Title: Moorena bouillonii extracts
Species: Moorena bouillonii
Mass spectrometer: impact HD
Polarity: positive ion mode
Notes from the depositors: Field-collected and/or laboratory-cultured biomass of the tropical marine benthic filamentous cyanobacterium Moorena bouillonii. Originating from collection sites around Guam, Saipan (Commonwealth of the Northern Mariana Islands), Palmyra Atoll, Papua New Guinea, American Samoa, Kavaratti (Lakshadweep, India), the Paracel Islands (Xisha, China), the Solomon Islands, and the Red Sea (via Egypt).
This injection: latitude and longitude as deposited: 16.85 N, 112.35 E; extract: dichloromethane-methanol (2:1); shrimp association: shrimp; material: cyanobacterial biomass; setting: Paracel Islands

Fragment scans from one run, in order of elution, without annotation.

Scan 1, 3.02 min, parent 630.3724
100.084 46
182.132 59
210.131 658
211.134 205
232.115 63
239.037 117
239.129 34
366.146 165
367.151 44
376.170 34
493.252 196
494.252 59
503.270 45
630.374 999

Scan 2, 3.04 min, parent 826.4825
116.043 158
128.082 144
156.080 650
213.143 315
243.155 127
256.177 380
359.135 281
383.284 999
384.285 308
444.191 604
445.193 199
571.292 378
572.296 135
826.479 120

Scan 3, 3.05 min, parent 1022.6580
341.197 20
1022.661 999

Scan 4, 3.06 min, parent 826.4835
116.043 159
128.081 107
156.079 583
213.143 239
243.155 117
256.176 333
359.133 347
383.283 999
384.285 270
444.189 671
445.193 229
571.293 360
572.297 113
826.479 195

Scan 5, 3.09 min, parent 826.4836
116.044 180
128.080 143
156.079 564
182.098 149
213.142 249
243.155 171
256.178 516
359.135 318
383.282 999
384.286 272
444.189 540
445.193 154
571.291 354
826.481 203

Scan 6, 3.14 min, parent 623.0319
289.931 62
331.944 107
351.952 77
393.963 203
413.970 129
415.967 119
455.983 173
457.978 65
475.990 205
477.986 350
540.004 928
541.006 98
558.015 305
623.032 999

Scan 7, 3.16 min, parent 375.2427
105.041 171
106.045 95
107.021 56
109.074 54
276.180 55
375.242 999

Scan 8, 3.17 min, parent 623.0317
289.931 68
331.945 112
351.952 86
393.964 201
413.970 140
415.966 125
455.983 187
457.978 59
475.989 199
477.986 356
540.004 892
541.006 111
558.014 287
623.032 999

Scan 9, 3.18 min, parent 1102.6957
622.025 32
1102.698 999

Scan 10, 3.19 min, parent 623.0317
289.932 73
331.944 122
351.951 87
393.963 214
413.971 148
415.966 132
455.982 191
457.979 60
475.990 211
477.985 375
540.004 966
541.008 109
558.015 300
623.032 999

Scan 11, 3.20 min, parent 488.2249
88.045 107
102.062 443
120.075 143
263.034 328
319.098 688
320.103 172
375.165 999
376.167 216
418.220 126
431.224 73
450.247 410
451.251 109
452.245 304
454.244 80

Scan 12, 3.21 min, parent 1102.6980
622.026 107
1102.695 999

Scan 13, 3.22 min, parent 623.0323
289.932 63
331.945 112
351.951 68
393.964 213
413.971 127
415.966 134
455.983 186
457.979 66
475.990 201
477.985 343
540.004 900
541.007 90
558.015 289
623.032 999

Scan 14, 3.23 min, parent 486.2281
102.063 260
120.076 201
173.074 68
263.035 493
264.036 68
319.099 776
320.102 160
375.164 999
376.168 267
418.221 105
431.230 131
432.232 70
450.247 296
452.246 202

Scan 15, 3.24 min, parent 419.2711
105.041 117
114.101 117
115.105 41
148.989 56
231.162 43
293.125 50
297.273 44
419.269 999

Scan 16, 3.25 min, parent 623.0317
289.931 67
331.944 103
351.950 79
393.964 204
413.970 129
415.967 124
455.983 194
457.977 58
475.989 211
477.985 358
540.004 885
541.006 114
558.015 280
623.031 999

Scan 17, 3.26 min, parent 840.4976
128.081 123
156.080 492
213.142 320
243.155 182
270.193 283
359.133 344
397.299 999
398.303 303
444.191 817
445.191 221
482.354 154
571.295 441
572.296 195
840.498 275

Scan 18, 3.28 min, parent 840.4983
116.043 163
128.081 123
156.079 442
213.142 279
243.155 158
270.193 346
359.133 266
397.299 999
398.303 246
444.190 692
445.194 214
571.293 398
572.297 149
840.497 232

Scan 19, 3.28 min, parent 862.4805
182.098 6
412.164 14
424.278 7
444.191 11
466.181 7
484.179 7
593.275 59
594.276 22
595.259 10
708.346 59
709.343 25
710.332 7
862.482 999

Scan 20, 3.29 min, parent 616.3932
262.127 284
331.942 95
351.951 97
376.202 510
377.203 116
393.961 131
415.966 90
455.985 114
475.990 161
477.986 217
489.287 165
540.003 465
558.018 195
616.392 999

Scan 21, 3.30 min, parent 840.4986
116.044 156
156.079 460
213.142 251
243.155 160
270.193 341
359.134 289
397.299 999
398.303 254
444.190 677
445.194 196
482.355 121
571.294 385
572.297 143
840.498 258

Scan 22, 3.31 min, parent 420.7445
100.083 999
116.044 325
121.038 177
126.995 84
137.108 203
154.046 88
182.043 485
201.105 123
243.155 231
270.193 239
331.137 356
355.251 64
359.132 229
397.300 237

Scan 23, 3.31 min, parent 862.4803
412.163 7
444.191 9
593.277 64
594.279 19
595.279 8
708.343 68
709.347 28
862.480 999

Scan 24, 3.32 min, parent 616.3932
210.131 53
262.127 295
263.130 53
376.203 613
377.205 149
393.962 73
455.984 71
475.990 52
477.983 106
489.289 175
490.293 48
540.002 247
558.016 73
616.393 999

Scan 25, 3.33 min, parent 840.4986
116.044 169
128.081 132
156.079 458
213.142 246
243.155 172
270.193 357
359.134 300
397.299 999
398.303 259
444.190 704
445.193 200
571.294 410
572.296 152
840.498 248

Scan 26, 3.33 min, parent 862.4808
412.160 11
444.190 7
466.175 5
484.190 6
571.294 6
593.275 64
594.279 21
595.281 6
708.340 62
709.348 25
710.351 7
862.480 999

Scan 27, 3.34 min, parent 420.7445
100.083 999
116.043 350
121.038 243
126.995 98
137.108 185
182.043 509
201.105 112
243.155 209
270.193 230
331.137 409
332.141 100
355.249 103
359.133 244
397.298 274

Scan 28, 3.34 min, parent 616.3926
210.130 40
262.127 286
263.129 49
376.202 569
377.206 134
393.967 35
455.983 34
475.990 48
477.987 70
489.289 213
490.293 51
540.004 148
558.016 43
616.393 999

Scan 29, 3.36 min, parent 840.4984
116.043 172
128.081 132
156.079 469
213.142 241
243.155 168
270.193 357
359.134 302
397.299 999
398.303 263
444.190 685
445.193 190
571.294 376
572.297 138
840.497 201

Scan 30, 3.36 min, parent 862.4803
412.158 10
444.190 11
484.187 7
537.242 6
571.291 5
593.277 78
594.280 30
595.278 6
708.339 70
709.344 21
710.346 9
862.480 999

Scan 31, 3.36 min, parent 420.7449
100.083 999
114.100 93
116.044 307
121.038 225
137.107 205
182.043 462
201.104 128
243.153 182
270.192 208
331.138 323
332.141 87
359.133 277
397.298 236
418.299 145

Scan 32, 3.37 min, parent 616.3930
210.131 27
232.115 28
262.127 316
263.130 48
376.202 597
377.206 115
393.965 43
475.988 41
477.985 56
489.291 238
490.293 76
540.004 126
558.017 54
616.393 999

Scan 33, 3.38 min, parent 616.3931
262.127 372
263.132 55
362.185 34
376.202 721
377.206 169
393.963 45
455.984 38
475.989 39
477.983 57
489.290 252
490.292 75
540.003 155
558.015 45
616.392 999

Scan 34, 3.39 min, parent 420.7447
100.083 999
102.063 266
116.044 225
120.076 181
121.038 200
137.108 165
182.044 392
201.104 110
243.155 171
270.192 162
331.137 345
359.133 242
397.300 254
418.302 280

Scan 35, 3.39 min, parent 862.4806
412.155 11
444.187 10
466.165 6
484.187 6
593.276 76
594.277 27
595.278 8
708.341 67
709.345 27
710.342 10
860.470 5
862.480 999

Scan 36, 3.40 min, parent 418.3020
98.997 136
100.083 999
102.063 328
116.044 332
120.075 189
121.038 231
126.995 145
137.108 153
150.067 133
182.043 615
331.139 269
359.133 125
386.275 123
418.301 161

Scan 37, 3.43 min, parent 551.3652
141.028 151
155.045 199
168.078 264
169.081 46
196.076 58
228.145 54
250.128 449
251.129 47
268.139 257
269.142 40
395.247 127
437.289 41
451.305 71
551.362 999

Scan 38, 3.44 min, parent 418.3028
88.045 272
100.083 885
102.063 999
120.075 547
121.038 208
137.108 199
154.046 191
182.043 265
297.267 213
331.137 297
350.301 343
382.324 969
383.325 260
418.304 265

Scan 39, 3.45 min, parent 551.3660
100.085 77
141.028 412
155.047 123
168.078 529
196.075 134
200.146 91
228.142 124
250.126 492
268.139 268
280.104 89
395.246 286
451.310 178
509.275 80
551.368 999

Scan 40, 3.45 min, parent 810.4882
116.041 105
156.081 344
213.142 220
243.155 205
270.195 241
329.123 323
397.298 999
398.302 255
414.179 491
415.182 213
483.264 179
541.283 559
568.319 158
810.488 174

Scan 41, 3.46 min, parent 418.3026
70.031 130
88.046 253
100.082 156
102.062 819
114.100 176
120.075 697
297.268 204
350.296 277
351.299 150
364.312 111
382.322 999
383.328 183
386.274 121
418.300 156

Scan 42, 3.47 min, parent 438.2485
74.027 72
100.082 71
106.058 391
334.262 308
335.265 77
348.281 76
370.242 999
371.248 340
372.240 353
373.244 54
384.258 510
385.262 161
386.258 144
406.222 56

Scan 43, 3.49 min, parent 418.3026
88.047 142
102.062 999
114.100 99
120.075 776
121.077 102
283.250 140
297.266 140
350.296 148
351.294 118
382.324 430
383.328 182
386.276 182
400.297 95
418.305 305

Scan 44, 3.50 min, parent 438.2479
88.045 56
100.082 60
106.058 282
334.264 175
348.279 51
370.243 999
371.244 270
372.241 292
384.259 402
385.261 92
386.255 123
387.261 50
402.270 58
406.217 47

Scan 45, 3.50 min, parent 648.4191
210.129 48
262.127 213
263.130 33
294.156 34
366.183 40
376.200 190
377.207 32
408.230 194
409.233 53
489.290 96
521.319 131
522.315 38
616.389 73
648.420 999

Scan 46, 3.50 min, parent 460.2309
98.031 44
105.041 37
145.075 48
161.111 42
388.274 310
392.208 40
424.253 999
425.258 224
426.253 231
427.248 34

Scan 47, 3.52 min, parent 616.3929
210.132 51
232.115 26
262.127 398
263.132 56
362.186 614
363.189 127
376.201 88
393.963 26
477.985 29
489.290 189
490.294 57
540.003 66
558.019 26
616.393 999

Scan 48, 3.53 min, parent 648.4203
210.131 58
262.127 234
294.156 69
362.188 30
376.204 231
377.206 39
408.230 201
409.235 34
489.290 131
490.298 35
521.316 135
522.313 35
616.394 105
648.419 999

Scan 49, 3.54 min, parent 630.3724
182.133 59
210.131 725
211.135 235
212.135 48
232.114 65
239.037 137
366.145 202
376.166 66
406.250 49
422.114 92
493.248 120
494.254 49
593.114 55
630.373 999

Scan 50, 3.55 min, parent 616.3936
210.131 43
262.128 364
263.131 54
362.186 660
363.189 126
364.191 19
376.202 46
377.233 18
393.964 21
477.989 26
489.290 180
490.294 59
540.003 61
616.393 999

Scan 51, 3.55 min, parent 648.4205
210.131 55
262.127 235
263.129 42
294.156 51
362.185 56
366.181 35
376.201 190
377.204 48
394.213 60
408.230 161
489.287 83
521.317 105
616.395 72
648.419 999

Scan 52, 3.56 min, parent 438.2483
74.029 72
100.083 101
106.058 269
114.101 74
128.046 62
334.265 158
335.270 69
370.242 999
371.245 210
372.240 291
384.260 407
385.263 87
386.257 99
402.269 50

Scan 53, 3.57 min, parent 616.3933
210.132 51
232.115 20
262.128 418
263.131 61
362.186 663
363.189 139
376.202 45
377.232 18
477.984 24
489.289 192
490.294 62
540.004 59
558.016 22
616.393 999

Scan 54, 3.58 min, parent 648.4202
210.131 50
262.128 209
294.157 47
362.185 51
366.181 40
376.203 181
394.213 61
408.229 126
409.233 40
489.292 87
490.299 36
521.316 114
616.394 90
648.420 999

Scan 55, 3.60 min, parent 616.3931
210.131 56
262.128 384
263.131 56
362.186 651
363.189 134
376.202 43
377.232 19
475.990 26
477.987 25
489.290 180
490.293 64
540.005 57
558.015 24
616.393 999

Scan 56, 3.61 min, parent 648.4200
210.131 54
262.127 235
263.131 46
294.156 54
362.187 82
376.204 136
394.215 80
408.226 130
489.290 137
490.295 38
521.314 98
616.390 123
617.396 38
648.419 999

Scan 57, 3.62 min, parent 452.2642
102.062 510
120.075 299
346.265 118
382.243 999
383.247 327
384.241 323
385.243 148
396.260 293
398.259 170
418.221 286
420.222 167
421.227 228
422.233 141
452.265 211

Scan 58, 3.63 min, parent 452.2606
88.045 102
102.061 300
120.076 355
382.242 999
383.247 270
384.242 330
385.247 117
396.258 370
397.265 104
398.257 116
418.220 430
420.224 219
432.238 139
452.264 230

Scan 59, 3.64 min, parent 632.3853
138.102 58
140.990 55
210.132 149
211.135 55
212.136 47
241.053 113
255.084 46
352.164 87
368.161 180
369.160 50
490.288 89
495.266 167
630.370 122
632.384 999

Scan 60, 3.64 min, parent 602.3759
100.083 26
262.128 149
263.131 30
296.137 31
351.176 30
376.204 278
377.207 48
436.250 28
475.272 999
476.275 203
477.275 37
516.309 26
517.297 28
602.376 721

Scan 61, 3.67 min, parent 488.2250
120.075 320
346.265 154
382.244 238
418.221 999
419.225 258
420.219 614
421.224 150
432.238 361
433.243 88
434.233 191
454.198 182
456.197 167
458.193 102
468.216 93

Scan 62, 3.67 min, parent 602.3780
262.129 101
263.131 37
376.201 232
377.208 80
475.275 999
476.278 231
477.280 77
488.315 39
516.301 63
602.376 793

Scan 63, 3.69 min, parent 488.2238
120.075 349
346.266 177
382.244 269
384.241 114
418.221 999
419.225 288
420.218 617
421.223 189
432.236 360
434.234 229
450.249 135
454.198 171
456.197 169
486.226 103

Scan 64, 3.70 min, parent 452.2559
102.063 396
120.076 564
348.280 565
349.284 126
362.299 154
382.242 999
383.245 251
384.251 456
396.258 463
398.270 214
418.220 349
420.224 286
434.246 122
452.262 281

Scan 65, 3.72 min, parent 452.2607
102.062 143
120.075 339
348.281 999
349.285 230
362.297 326
382.243 338
384.257 613
385.260 149
386.257 185
398.272 198
416.288 112
418.219 90
420.233 203
452.265 107

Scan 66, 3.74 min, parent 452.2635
102.063 78
120.075 273
348.281 999
349.284 231
362.297 317
382.245 77
384.259 589
385.261 145
386.257 131
398.276 183
416.287 102
420.235 125
422.235 87
452.265 71

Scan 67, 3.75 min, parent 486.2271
120.076 285
346.265 161
382.244 405
384.242 120
396.260 110
418.221 999
419.225 332
420.219 564
421.223 108
432.237 372
434.234 184
450.247 139
454.198 238
456.196 156

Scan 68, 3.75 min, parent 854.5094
128.082 130
156.079 305
227.158 132
243.155 186
270.192 260
359.138 257
397.299 999
398.303 226
402.295 183
458.207 414
459.208 126
585.309 234
586.314 134
854.509 173

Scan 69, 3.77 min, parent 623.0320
210.131 66
331.944 84
351.951 74
393.963 187
413.971 116
415.966 111
455.983 156
457.977 53
475.989 193
477.985 313
540.004 856
541.006 95
558.015 256
623.032 999

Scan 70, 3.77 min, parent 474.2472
402.292 999
403.295 242
404.296 36
438.268 224
439.274 49
440.267 58

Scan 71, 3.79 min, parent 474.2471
402.291 817
403.295 178
404.299 22
438.269 999
439.272 250
440.267 302
441.270 39

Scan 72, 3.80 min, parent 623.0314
289.931 53
331.944 90
351.952 66
393.964 167
413.971 101
415.967 95
455.982 152
457.978 44
475.991 172
477.986 302
540.004 779
541.006 87
558.015 251
623.031 999

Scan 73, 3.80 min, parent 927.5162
402.292 110
403.295 27
438.269 999
439.273 243
440.267 305
441.270 70
474.247 238
475.251 60
476.244 144
477.248 33
478.242 18

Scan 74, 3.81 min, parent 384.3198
95.055 84
103.028 55
105.042 999
106.045 71
109.074 93
122.070 262
148.053 105
175.127 71
189.027 78
280.212 57
348.283 241
382.297 75
384.320 203

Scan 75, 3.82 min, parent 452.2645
88.045 48
120.075 178
348.281 129
384.259 999
385.262 258
386.257 294
387.259 45
398.275 339
399.278 89
400.273 103
416.286 91
420.237 109
422.234 76
452.264 51

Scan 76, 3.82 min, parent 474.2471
402.291 488
403.294 118
404.297 13
438.269 999
439.272 254
440.267 299
441.270 42

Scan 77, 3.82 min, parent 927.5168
402.291 64
403.295 14
438.269 999
439.273 253
440.267 305
441.271 69
474.247 225
475.250 56
476.245 136
477.247 32
478.242 20

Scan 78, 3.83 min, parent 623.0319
289.931 49
331.945 82
351.952 64
393.964 179
413.971 99
415.966 105
455.982 151
457.979 46
475.989 175
477.986 306
540.004 825
541.007 91
558.014 253
623.031 999

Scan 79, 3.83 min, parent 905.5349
120.075 167
384.259 279
416.287 321
418.285 101
420.237 729
421.240 177
422.235 450
423.238 101
434.253 315
436.251 186
452.264 999
453.268 253
454.262 599
455.265 146

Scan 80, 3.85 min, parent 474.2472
402.291 450
403.294 114
404.296 13
438.269 999
439.272 258
440.267 301
441.269 43

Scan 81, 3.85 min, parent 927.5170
402.291 54
403.294 13
438.269 999
439.273 253
440.267 304
441.270 65
474.247 218
475.250 55
476.244 130
477.247 31
478.243 18

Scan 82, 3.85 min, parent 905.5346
120.075 170
384.259 315
416.287 346
418.284 111
420.237 750
421.241 189
422.235 479
423.238 115
434.253 326
436.251 205
452.265 999
453.268 252
454.262 606
455.265 145

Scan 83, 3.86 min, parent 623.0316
289.932 53
331.944 92
351.951 70
393.963 155
413.971 101
415.966 108
455.983 140
457.979 44
475.990 159
477.986 300
540.004 819
541.007 90
558.016 250
623.032 999

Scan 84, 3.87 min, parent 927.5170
402.291 51
403.295 13
438.269 999
439.273 257
440.267 306
441.270 67
474.247 197
475.250 49
476.244 122
477.248 28
478.243 18

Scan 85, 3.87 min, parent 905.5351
120.075 188
384.259 324
416.287 341
418.285 104
420.237 752
421.240 173
422.234 457
423.238 111
434.253 310
436.251 203
452.264 999
453.268 248
454.262 580
455.265 149

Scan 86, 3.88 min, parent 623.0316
289.932 50
331.944 89
351.951 64
393.964 158
413.971 120
415.966 105
455.982 151
457.980 66
475.990 173
477.985 330
540.004 866
541.006 94
558.015 271
623.032 999

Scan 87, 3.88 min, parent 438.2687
100.082 44
114.102 36
198.038 27
362.297 128
363.298 99
398.274 530
399.278 438
400.272 697
401.277 130
402.291 713
403.293 156
435.259 31
436.251 193
438.269 999

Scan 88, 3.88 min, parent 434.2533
100.084 25
105.041 13
311.283 56
312.287 144
362.297 125
363.298 21
398.192 17
398.275 999
399.279 276
400.274 267
401.277 55
402.290 119
431.393 19
434.252 160

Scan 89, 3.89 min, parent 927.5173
402.291 44
438.269 999
439.273 255
440.267 310
441.271 68
474.247 201
475.251 51
476.244 123
477.248 29
478.243 17

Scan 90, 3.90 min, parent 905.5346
120.075 161
384.259 312
416.286 334
418.284 104
420.237 759
421.241 191
422.235 451
423.237 112
434.253 310
436.251 188
452.264 999
453.268 267
454.262 614
455.265 146

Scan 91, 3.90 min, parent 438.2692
98.033 30
114.101 31
185.063 25
362.295 131
363.300 68
398.275 545
399.280 466
400.272 742
401.278 193
402.291 759
403.295 175
435.256 31
436.252 173
438.269 999
